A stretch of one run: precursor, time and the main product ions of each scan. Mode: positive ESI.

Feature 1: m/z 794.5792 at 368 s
MZ | Relative intensity
184.0733 | 1.00
605.5363 | 0.99
604.5333 | 0.23
341.2987 | 0.19
777.5850 | 0.14
780.5307 | 0.12
699.2813 | 0.11
339.2834 | 0.11
603.5379 | 0.10
504.3264 | 0.07

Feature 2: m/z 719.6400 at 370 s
MZ | Relative intensity
184.0732 | 1.00
185.0762 | 0.33
186.0775 | 0.13
701.5854 | 0.04
717.3033 | 0.03
124.9995 | 0.03

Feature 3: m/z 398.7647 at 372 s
MZ | Relative intensity
319.1927 | 1.00
398.7632 | 0.20
295.2006 | 0.06
163.0101 | 0.04
319.2248 | 0.02
295.1819 | 0.02
337.2002 | 0.02
86.0934 | 0.02
124.9944 | 0.01
71.0757 | 0.01

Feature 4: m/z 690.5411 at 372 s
MZ | Relative intensity
690.5342 | 1.00
549.4863 | 0.57
184.0737 | 0.22
575.5015 | 0.16
124.9993 | 0.01
616.1878 | 0.01
426.2572 | 0.01
480.3359 | 0.01
247.2381 | 0.01

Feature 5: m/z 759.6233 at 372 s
MZ | Relative intensity
184.0722 | 1.00
185.0742 | 0.43
757.1517 | 0.20
124.9992 | 0.12
184.9613 | 0.06
184.8561 | 0.05
497.3426 | 0.05
86.0972 | 0.04
576.5023 | 0.03
496.3376 | 0.03

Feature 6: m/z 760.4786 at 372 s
MZ | Relative intensity
184.0726 | 1.00
185.0756 | 0.51
186.0770 | 0.25
758.1494 | 0.10
124.9997 | 0.06
86.0971 | 0.02

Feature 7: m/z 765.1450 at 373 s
MZ | Relative intensity
580.5361 | 1.00
624.5037 | 0.62
579.5352 | 0.22
623.5052 | 0.09
340.2798 | 0.01

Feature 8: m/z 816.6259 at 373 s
MZ | Relative intensity
758.5671 | 1.00
184.0727 | 0.13
631.5556 | 0.05

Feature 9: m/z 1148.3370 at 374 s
MZ | Relative intensity
780.5442 | 1.00
758.5689 | 0.66
1148.3285 | 0.45
781.5671 | 0.17
759.5705 | 0.11
721.4785 | 0.08
502.3322 | 0.03
184.0710 | 0.03
597.4948 | 0.01

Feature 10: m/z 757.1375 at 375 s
MZ | Relative intensity
184.0733 | 1.00
478.3203 | 0.12
575.4857 | 0.10
603.5473 | 0.10
534.5177 | 0.08
185.0759 | 0.08
628.9298 | 0.07
697.2161 | 0.06
628.5138 | 0.04
616.9158 | 0.04

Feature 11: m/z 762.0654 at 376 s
MZ | Relative intensity
184.0722 | 1.00
185.0759 | 0.49
186.0780 | 0.35
758.5670 | 0.14
759.5697 | 0.14
187.0823 | 0.08
575.4896 | 0.06
124.9979 | 0.05
759.1496 | 0.05
760.1595 | 0.04

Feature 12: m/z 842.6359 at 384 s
MZ | Relative intensity
784.5823 | 1.00
657.5707 | 0.16
184.0720 | 0.12
656.5669 | 0.02
655.5703 | 0.01

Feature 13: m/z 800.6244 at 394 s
MZ | Relative intensity
742.5714 | 1.00
800.6129 | 0.27
184.0726 | 0.12

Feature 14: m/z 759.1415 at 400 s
MZ | Relative intensity
184.0729 | 1.00
185.0761 | 0.17
186.0868 | 0.05
124.9982 | 0.04

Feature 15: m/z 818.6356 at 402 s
MZ | Relative intensity
760.5810 | 1.00
184.0726 | 0.19
677.5401 | 0.02

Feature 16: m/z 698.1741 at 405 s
MZ | Relative intensity
638.1557 | 1.00
698.1779 | 0.40
594.1691 | 0.17
521.1342 | 0.14
656.1724 | 0.06
579.1504 | 0.05
656.1523 | 0.04
638.3560 | 0.02
594.2186 | 0.02
498.1365 | 0.01

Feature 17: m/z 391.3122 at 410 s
MZ | Relative intensity
149.0232 | 1.00
167.0336 | 0.15
279.1604 | 0.06
71.0881 | 0.03
121.0283 | 0.02
113.1354 | 0.02
261.1481 | 0.02
57.0731 | 0.02

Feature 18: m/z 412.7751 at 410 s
MZ | Relative intensity
319.1946 | 1.00
323.2237 | 0.09
163.0114 | 0.03
125.0060 | 0.02
323.2478 | 0.02
320.2005 | 0.02
181.0259 | 0.02
162.9439 | 0.02
86.0965 | 0.01

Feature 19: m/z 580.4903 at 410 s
MZ | Relative intensity
563.4700 | 1.00
517.4617 | 0.60
293.1755 | 0.32
275.1631 | 0.29
247.1674 | 0.15
257.1507 | 0.14
229.1601 | 0.13
191.1100 | 0.09
149.0963 | 0.09
233.1581 | 0.05

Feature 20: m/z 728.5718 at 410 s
MZ | Relative intensity
587.5297 | 1.00
338.2772 | 0.58
337.2760 | 0.33
339.2790 | 0.30
391.2811 | 0.30
390.2751 | 0.19
364.2919 | 0.16
392.2824 | 0.16
365.2960 | 0.12
586.5233 | 0.07

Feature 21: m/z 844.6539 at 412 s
MZ | Relative intensity
786.6008 | 1.00
844.6496 | 0.22
184.0734 | 0.11

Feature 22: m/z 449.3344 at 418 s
MZ | Relative intensity
449.3344 | 1.00
59.0635 | 0.65
350.3366 | 0.05
366.1700 | 0.04
366.2524 | 0.01

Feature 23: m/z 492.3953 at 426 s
MZ | Relative intensity
363.1695 | 1.00
475.2940 | 0.90
102.1272 | 0.81
492.3937 | 0.59
307.1098 | 0.48
419.2283 | 0.25
251.0434 | 0.17
149.0307 | 0.11
391.2721 | 0.11
60.0841 | 0.06

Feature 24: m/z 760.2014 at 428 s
MZ | Relative intensity
184.0721 | 1.00
185.0749 | 0.11
742.6276 | 0.06
264.2682 | 0.04
619.5536 | 0.04
758.1923 | 0.04
760.2097 | 0.03
604.5355 | 0.03
605.5427 | 0.02
124.9985 | 0.02

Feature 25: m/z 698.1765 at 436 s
MZ | Relative intensity
638.1570 | 1.00
698.1744 | 0.43
594.1564 | 0.23
521.1321 | 0.13
498.1493 | 0.03
537.4735 | 0.01
498.1338 | 0.01
521.1116 | 0.01
207.0302 | 0.01
656.1688 | 0.01

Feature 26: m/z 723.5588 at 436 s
MZ | Relative intensity
582.5402 | 1.00
723.5610 | 0.73
580.5369 | 0.21
581.5397 | 0.21
579.5275 | 0.01
296.2893 | 0.01

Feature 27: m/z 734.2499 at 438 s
MZ | Relative intensity
616.1735 | 1.00
674.2237 | 0.15
734.2576 | 0.05
638.1492 | 0.03
691.5285 | 0.02
184.0714 | 0.01

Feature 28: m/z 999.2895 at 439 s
MZ | Relative intensity
999.2905 | 1.00
371.1113 | 0.15
371.0934 | 0.14
445.1176 | 0.12
356.0770 | 0.10
281.0616 | 0.09
430.0856 | 0.08
372.1029 | 0.06
355.0663 | 0.06
355.0554 | 0.05

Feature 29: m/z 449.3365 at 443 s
MZ | Relative intensity
449.3343 | 1.00
59.0635 | 1.00
419.3065 | 0.37
162.9532 | 0.02

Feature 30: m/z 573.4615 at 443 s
MZ | Relative intensity
573.4563 | 1.00
59.0635 | 0.30
271.1831 | 0.08

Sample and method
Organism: Homo sapiens
Material: plasma
Project: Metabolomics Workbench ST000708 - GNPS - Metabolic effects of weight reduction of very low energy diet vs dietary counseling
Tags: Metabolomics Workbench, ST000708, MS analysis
